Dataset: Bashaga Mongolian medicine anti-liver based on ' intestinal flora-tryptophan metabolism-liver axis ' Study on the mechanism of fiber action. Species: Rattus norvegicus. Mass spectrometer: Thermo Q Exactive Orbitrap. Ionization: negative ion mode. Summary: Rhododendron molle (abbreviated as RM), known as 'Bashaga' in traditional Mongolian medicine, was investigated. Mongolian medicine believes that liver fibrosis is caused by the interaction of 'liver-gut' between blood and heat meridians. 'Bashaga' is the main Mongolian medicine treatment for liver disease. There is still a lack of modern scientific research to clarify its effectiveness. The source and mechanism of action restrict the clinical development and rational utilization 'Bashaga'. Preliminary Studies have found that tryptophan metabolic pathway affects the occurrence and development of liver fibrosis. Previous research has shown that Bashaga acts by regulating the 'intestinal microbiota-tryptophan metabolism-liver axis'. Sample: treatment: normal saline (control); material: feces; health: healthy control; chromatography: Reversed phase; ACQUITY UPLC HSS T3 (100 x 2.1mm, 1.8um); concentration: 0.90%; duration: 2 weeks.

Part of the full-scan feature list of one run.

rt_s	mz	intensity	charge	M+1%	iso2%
325	124.890	8.4e5	-	-	-
327	122.893	2.5e6	-	-	-
327	658.345	1.7e6	1	42	9
327	186.897	8.9e5	-	-	-
327	593.130	5.9e5	1	33	-
329	471.312	3.5e6	1	31	-
329	633.401	5.9e5	1	30	-
331	407.280	5.0e5	-	-	-
333	309.171	6.2e5	-	-	-
333	307.192	5.7e5	-	-	-
336	435.275	1.2e7	1	28	5
336	389.270	5.9e6	1	27	-
336	293.176	3.4e6	1	17	-
336	499.307	9.3e5	1	30	-
336	236.105	7.5e5	-	-	-
336	535.200	6.9e5	1	22	7
336	457.258	4.8e5	1	23	-
340	311.223	7.5e5	1	19	-
342	313.239	5.8e6	1	18	2
342	387.254	6.8e5	1	24	-
344	315.254	1.5e6	1	20	-
344	580.328	7.6e5	1	39	-
344	482.287	5.4e5	1	21	-
346	437.291	5.7e5	1	33	-
351	309.171	3.2e6	1	19	-
351	483.273	2.1e6	1	24	4
353	473.327	1.2e7	1	31	6
353	391.286	7.7e6	1	25	4
353	536.323	9.4e5	1	33	-
353	143.864	8.9e5	-	-	-
355	424.247	8.5e6	1	20	3
355	645.495	1.3e6	1	43	9
355	427.180	1.2e6	1	24	-
359	485.328	9.1e5	1	32	-
362	420.251	1.4e6	1	24	-
362	374.245	1.3e6	-	-	-
364	580.328	8.5e5	1	38	-
366	321.207	3.6e6	1	18	-
368	438.263	4.0e6	-	-	-
368	596.323	5.9e5	1	39	7
370	239.129	2.5e6	1	14	-
370	311.223	2.4e6	1	19	-
370	313.239	2.1e6	1	19	-
370	195.138	1.8e6	1	12	-
370	305.176	7.5e5	1	18	-
372	241.899	1.0e7	-	-	-
372	195.905	5.1e6	-	-	-
372	213.916	9.4e5	-	-	-
372	103.919	5.2e5	-	-	-
375	293.176	1.1e6	1	20	-
379	455.317	5.9e5	1	36	-
381	389.270	1.4e6	1	28	5
381	239.903	6.0e5	-	-	-
383	457.332	1.5e7	1	30	4
383	535.274	3.2e6	1	31	-
383	141.867	1.5e6	-	-	-
383	450.263	7.8e5	1	31	-
383	525.320	6.4e5	1	34	-
385	471.312	4.0e6	1	31	-
385	199.804	1.3e6	-	-	-
388	505.354	7.5e5	1	34	-
390	641.463	5.0e5	1	37	-
394	438.263	2.5e7	1	23	3
394	476.278	1.4e6	1	26	-
394	538.188	9.4e5	1	31	-
394	506.250	6.6e5	1	22	-
396	511.304	6.8e5	1	25	6
396	149.912	5.7e5	-	-	-
398	279.233	1.7e6	1	20	-
398	315.254	8.4e5	1	19	-
401	243.899	2.8e6	-	-	-
401	335.223	1.1e6	1	25	-
401	245.895	1.0e6	1	5	3
401	453.301	9.8e5	-	-	-
403	116.927	2.2e6	-	-	-
403	479.301	1.1e6	1	30	-
403	588.331	5.8e5	1	36	-
403	207.918	5.0e5	-	-	-
405	285.207	4.9e5	-	-	-
407	476.278	3.4e6	1	27	4
409	391.285	9.2e7	1	27	4
409	307.191	1.9e7	1	20	2
409	783.577	8.8e6	1	55	17
409	437.291	8.3e6	1	27	5
409	491.210	3.4e6	1	32	5
409	459.273	3.0e6	1	24	-
409	289.181	1.9e6	1	25	-
409	141.867	1.9e6	1	3	57
409	580.328	1.6e6	1	37	-
409	427.262	1.5e6	1	29	29
409	805.559	1.4e6	1	52	-
409	432.056	1.3e6	1	20	56
409	534.192	8.1e5	1	33	-
409	476.263	6.7e5	1	17	-
409	516.150	6.3e5	1	37	55
409	487.102	6.1e5	-	-	-
409	128.009	5.0e5	-	-	-
409	460.083	4.8e5	-	-	-
411	471.311	1.5e6	1	37	-
413	389.270	1.1e7	1	26	-
413	564.331	5.1e6	1	29	6
413	467.278	1.3e6	1	25	-
413	115.919	5.2e5	-	-	-
416	315.254	2.0e6	1	18	-
420	535.274	4.9e5	1	30	-
422	457.333	6.0e5	1	45	-
424	455.317	2.1e7	1	33	4
424	473.327	1.3e6	1	34	-
424	523.304	9.2e5	1	33	-
424	601.247	8.0e5	1	37	-
426	295.228	6.8e5	1	21	-
426	222.829	4.7e5	-	-	-
429	509.288	1.7e6	1	26	-
429	540.331	8.0e5	-	-	-
431	146.938	1.7e6	-	-	-
431	460.284	8.6e5	1	27	-
431	510.325	4.8e5	-	-	-
433	433.332	4.7e5	1	28	-
435	347.223	1.3e6	1	24	-
435	271.228	6.8e5	1	18	-
437	452.278	6.4e7	1	24	4
437	552.203	3.5e6	1	26	8
437	349.238	3.2e6	1	22	-
437	520.266	2.3e6	1	22	-
437	905.563	2.1e6	1	50	-
437	224.908	1.2e6	-	-	-
437	537.256	8.9e5	1	24	-
437	143.864	8.6e5	-	-	-
437	180.918	6.0e5	-	-	-
440	311.223	5.0e6	1	19	2
440	725.396	8.0e5	1	36	-
442	373.205	9.7e5	1	28	6
442	279.233	5.4e5	1	21	-
446	540.331	9.0e6	1	28	5
446	467.278	7.1e6	1	24	4
446	557.321	8.2e5	1	25	-
451	309.207	1.4e6	-	-	-
451	471.312	4.9e5	1	29	-
453	449.327	5.9e5	1	30	-
453	224.826	5.0e5	-	-	-
455	295.228	2.9e6	1	19	-
455	190.928	1.5e6	-	-	-
455	168.886	1.4e6	-	-	-
455	566.346	8.9e5	1	28	-
459	143.864	5.9e5	-	-	-
461	455.317	4.1e6	1	31	-
461	478.294	1.9e6	1	27	5
464	436.283	3.2e6	1	25	-
464	725.396	4.8e5	1	39	-
468	245.895	1.7e6	-	-	-
468	457.333	1.2e6	1	31	-
470	566.346	4.1e6	1	27	7
472	297.243	1.9e7	1	19	2
472	363.254	2.4e6	1	24	-
472	233.154	1.8e6	1	14	-
472	397.168	1.3e6	1	24	9
472	422.109	1.3e6	1	20	59
472	365.231	6.2e5	1	18	-
474	373.238	4.9e5	-	-	-
481	466.294	1.3e6	1	26	4
481	453.301	8.1e5	-	-	-
483	313.239	1.0e6	1	18	-
483	328.249	7.6e5	1	19	-
485	122.893	1.2e6	-	-	-
485	462.299	8.6e5	1	22	-
490	496.268	7.1e5	1	30	-
492	537.328	1.0e6	-	-	-
494	407.317	9.8e5	1	26	-
494	568.218	8.4e5	1	31	57
494	604.195	5.1e5	1	40	93
496	476.278	1.4e6	1	24	-
498	564.333	1.3e6	1	39	-
505	457.333	1.2e6	1	33	-
505	507.317	6.4e5	1	30	-
505	385.275	6.1e5	1	35	-
509	377.270	6.6e6	1	25	-
509	537.328	1.7e6	1	28	-
509	407.317	1.2e6	1	26	-
509	375.254	1.1e6	1	22	-
511	399.254	1.1e6	1	26	-
511	279.233	8.8e5	1	19	-
514	243.899	4.3e6	-	-	-
514	141.867	6.5e5	-	-	-
514	361.275	6.4e5	1	25	-
514	339.254	4.8e5	-	-	-
516	563.343	1.3e6	1	31	-
518	342.265	6.2e5	1	21	-
518	507.317	4.9e5	1	24	-
520	134.893	2.7e6	-	-	-
520	536.132	8.5e5	1	32	93
520	421.296	5.2e5	-	-	-
520	375.290	4.8e5	-	-	-
522	521.221	9.0e5	1	30	26
527	269.212	2.5e6	1	17	-
529	480.310	2.2e6	1	24	-
529	441.301	7.8e5	-	-	-
529	433.332	7.1e5	1	33	-
531	493.294	3.5e6	1	28	5
531	563.343	1.0e6	1	32	-
531	439.247	9.3e5	1	18	-
533	299.259	6.6e7	1	19	2
533	399.184	7.4e6	1	26	5
533	424.124	2.9e6	1	20	61
533	460.101	2.0e6	1	21	85
533	367.246	2.0e6	1	17	-
533	136.890	1.6e6	-	-	-
533	484.162	1.1e6	1	32	-
533	418.158	1.1e6	-	-	-
533	403.285	8.6e5	-	-	-
533	382.182	8.5e5	1	27	-
533	265.148	7.6e5	1	16	-
533	128.009	6.7e5	1	3	-
533	467.172	6.7e5	-	-	-
533	434.153	5.8e5	1	21	31
533	464.094	5.2e5	-	-	-
533	481.170	4.8e5	-	-	-
535	134.894	5.5e6	-	-	-
535	135.894	5.9e5	-	-	-
537	604.195	2.4e6	1	34	87
537	568.218	2.3e6	1	30	63
537	117.927	8.9e5	-	-	-
537	608.189	7.8e5	1	27	-
537	595.237	7.4e5	1	32	29
537	132.867	6.3e5	-	-	-
540	297.153	7.7e5	1	18	5
542	591.319	5.7e5	1	38	-
544	391.286	2.7e6	1	26	-
544	363.291	1.7e6	1	26	-
544	583.458	4.6e5	-	-	-
546	521.333	2.3e6	1	29	-
546	568.362	1.6e6	1	29	7
553	445.332	7.5e5	1	27	-
553	295.228	6.7e5	1	19	-
553	397.169	5.4e5	1	25	-
553	297.244	5.1e5	-	-	-
553	458.085	4.7e5	-	-	-
555	477.343	2.9e6	1	27	5
557	439.247	1.6e6	1	21	3
557	464.315	1.2e6	1	25	-
559	134.894	4.4e6	-	-	-
559	271.228	1.9e6	1	14	-
559	582.233	9.6e5	1	33	58
559	128.009	8.7e5	-	-	-
559	618.210	7.3e5	1	42	96
563	521.333	2.1e6	1	29	-
563	475.343	5.0e5	1	29	-
566	547.349	7.6e5	-	-	-
566	595.385	6.9e5	1	34	-
566	116.920	5.8e5	-	-	-
570	128.009	7.6e5	-	-	-
570	435.348	7.3e5	1	29	-
570	469.257	5.3e5	1	25	-
572	389.306	6.2e5	1	28	-
572	116.920	6.1e5	-	-	-
576	297.243	1.7e6	1	17	-
576	403.285	8.4e5	1	29	-
578	405.301	5.4e6	1	28	-
578	478.135	1.3e6	1	25	66
578	453.195	1.1e6	1	27	-
578	514.111	8.9e5	1	23	88
581	547.349	2.2e6	1	28	5
581	377.306	5.6e5	-	-	-
581	401.143	4.8e5	-	-	-
587	377.143	2.4e6	1	24	-
587	545.392	1.1e6	-	-	-
587	406.145	8.4e5	1	28	-
587	396.116	7.1e5	-	-	-
587	462.121	4.8e5	1	22	-
589	271.228	3.8e6	1	17	-
589	116.920	8.6e5	-	-	-
591	439.285	1.4e6	1	28	-
591	285.244	6.2e5	1	18	-
591	465.313	5.6e5	1	31	-
594	514.111	8.3e5	1	22	89
594	495.310	8.3e5	1	27	-
594	473.327	6.2e5	-	-	-
594	478.135	6.1e5	1	29	57
596	623.416	6.1e5	1	34	-
598	327.127	1.2e6	1	12	-
598	356.130	8.2e5	1	21	-
600	441.301	3.4e6	1	29	-
609	427.158	1.1e6	1	27	-
609	297.244	5.2e5	1	19	-
609	456.161	4.9e5	-	-	-
611	116.920	1.4e6	-	-	-
611	417.301	9.8e5	-	-	-
611	114.933	6.4e5	-	-	-
615	391.322	4.4e6	1	27	-
615	353.143	1.2e6	1	16	-
615	382.145	6.6e5	-	-	-
617	216.853	8.3e5	-	-	-
619	339.233	2.9e7	1	25	3
622	426.302	5.7e5	-	-	-
624	403.158	9.4e6	1	28	-
624	488.136	1.1e6	1	32	-
624	422.132	4.8e5	-	-	-
624	432.161	4.8e5	-	-	-
624	401.164	4.6e5	-	-	-
626	341.142	6.4e6	1	20	-
626	100.932	2.8e6	-	-	-
626	426.120	1.1e6	1	21	-
626	114.933	8.7e5	-	-	-
626	360.117	6.3e5	-	-	-
626	392.317	5.6e5	-	-	-
632	128.009	2.2e6	-	-	-
632	429.174	2.0e6	1	26	-
632	135.894	1.4e6	1	7	-
632	549.364	1.3e6	-	-	-
632	113.925	1.3e6	-	-	-
632	395.153	1.2e6	1	19	-
632	511.310	6.9e5	1	38	-
632	442.071	5.2e5	-	-	-
632	440.075	4.9e5	-	-	-
634	379.158	4.0e7	1	28	3
634	116.927	3.2e7	-	-	-
634	100.932	4.5e6	-	-	-
634	117.927	3.8e6	1	6	-
634	136.891	3.5e6	-	-	-
634	398.132	3.4e6	1	23	32
634	455.211	2.3e6	-	-	-
634	464.136	2.0e6	1	29	6
634	377.164	1.9e6	1	19	-
634	114.933	1.4e6	-	-	-
634	132.922	1.3e6	-	-	-
634	112.984	1.2e6	-	-	-
634	642.395	1.2e6	-	-	-
634	165.018	8.8e5	1	11	-
634	117.918	8.3e5	-	-	-
634	118.926	8.1e5	-	-	-
634	425.364	8.1e5	1	30	3
634	248.960	7.3e5	-	-	-
634	195.997	4.8e5	-	-	-
637	475.343	7.5e5	1	40	-
639	431.316	1.1e6	-	-	-
641	299.259	5.7e5	-	-	-
643	451.379	4.9e5	1	33	-
647	549.365	5.0e5	-	-	-
649	116.920	3.1e6	-	-	-
651	591.463	5.0e5	1	43	-
654	567.463	1.3e6	1	42	-
660	114.933	6.9e5	-	-	-
664	134.894	2.1e7	-	-	-
664	128.009	2.8e6	-	-	-
664	212.987	1.2e6	1	8	-
664	405.174	1.0e6	1	30	-
664	129.975	8.7e5	-	-	-
664	137.891	7.3e5	-	-	-
664	150.889	5.7e5	-	-	-
666	135.894	2.4e6	-	-	-
666	117.918	7.4e5	-	-	-
666	627.208	6.3e5	-	-	-
668	445.332	2.5e6	1	31	-
668	545.258	8.9e5	-	-	-
670	312.836	1.2e6	1	22	7
670	201.905	1.2e6	-	-	-
675	355.158	5.9e6	1	22	-
675	100.932	5.5e6	-	-	-
675	113.925	1.7e6	-	-	-
675	117.918	1.2e6	-	-	-
675	440.136	6.7e5	1	27	-
681	419.353	1.5e6	1	33	-
683	134.894	3.1e7	-	-	-
683	146.965	1.6e7	-	-	-
683	136.891	1.0e7	-	-	-
683	135.894	3.5e6	1	6	29
683	132.899	1.5e6	-	-	-
683	117.918	1.4e6	-	-	-
685	115.919	5.1e7	-	-	-
685	381.174	1.7e7	1	26	3
685	311.169	4.4e6	1	17	5
685	466.151	2.8e6	1	28	-
685	132.922	2.3e6	-	-	-
685	135.970	2.1e6	-	-	-
685	114.933	1.1e6	-	-	-
685	101.932	1.0e6	1	6	-
685	165.018	1.0e6	-	-	-
685	379.179	8.3e5	1	17	-
685	511.310	7.6e5	1	26	-
687	116.920	5.7e6	1	7	8
694	161.913	4.4e6	-	-	-
694	325.184	6.5e5	1	21	-
694	425.364	4.9e5	1	39	-
698	234.819	1.3e6	-	-	-
700	497.258	1.1e6	1	31	-
702	459.348	5.3e5	-	-	-
704	128.009	1.1e6	-	-	-
704	117.918	6.7e5	-	-	-
711	161.913	3.2e6	-	-	-
719	481.299	1.3e6	1	27	5
722	141.923	5.2e5	-	-	-
730	297.243	7.2e5	1	24	-
732	247.892	1.3e6	-	-	-
741	243.899	2.4e7	-	-	-
741	245.895	9.3e6	-	-	-
741	149.993	6.9e6	1	6	-
741	100.932	4.0e6	-	-	-
741	135.970	3.6e6	1	3	4
741	401.899	2.5e6	-	-	-
741	231.943	2.4e6	-	-	-
741	105.959	2.0e6	-	-	-
